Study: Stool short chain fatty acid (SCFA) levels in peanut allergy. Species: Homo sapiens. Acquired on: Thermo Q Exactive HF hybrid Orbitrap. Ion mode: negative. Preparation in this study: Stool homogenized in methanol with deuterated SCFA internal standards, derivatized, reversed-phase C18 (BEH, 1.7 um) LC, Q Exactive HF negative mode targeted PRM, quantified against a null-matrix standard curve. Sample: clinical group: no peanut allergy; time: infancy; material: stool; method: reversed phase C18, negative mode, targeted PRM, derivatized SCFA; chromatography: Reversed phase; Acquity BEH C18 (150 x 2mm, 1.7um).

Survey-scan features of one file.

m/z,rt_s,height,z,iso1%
235.9924,273,1.5e4,-,-
384.8628,273,8.9e3,-,-
302.9425,273,7.4e3,-,-
260.9202,273,6.8e3,-,-
355.8939,273,6.6e3,-,-
207.9856,273,6.2e3,-,-
199.9210,273,6.1e3,-,-
259.0202,273,6.1e3,-,-
156.9150,273,5.7e3,-,-
250.9159,274,8.3e3,-,-
213.8874,274,7.2e3,-,-
203.8441,274,5.8e3,-,-
225.9156,274,9.4e3,-,-
254.9417,274,6.7e3,-,-
199.0221,274,6.7e3,-,-
168.8356,274,5.7e3,-,-
168.9054,275,1.3e4,-,-
180.8123,275,7.5e3,-,-
323.9387,275,6.7e3,-,-
190.9744,275,6.2e3,-,-
259.9164,275,6.1e3,-,-
232.9390,275,5.6e3,-,-
226.9696,275,4.9e3,-,-
222.9061,275,6.2e3,-,-
377.8675,275,5.8e3,-,-
171.9858,275,5.4e3,-,-
199.8992,275,1.6e4,-,-
192.9320,275,1.6e4,-,-
287.9191,275,6.9e3,-,-
219.8453,275,5.9e3,-,-
300.9198,275,6.3e3,-,-
187.1335,275,5.0e3,-,-
173.9256,275,4.8e3,-,-
310.1162,276,8.3e3,-,-
354.8962,276,6.4e3,-,-
434.8746,276,5.0e3,-,-
168.9054,276,1.1e4,-,-
359.8531,276,6.9e3,-,-
309.9818,276,6.5e3,-,-
196.8940,276,6.4e3,-,-
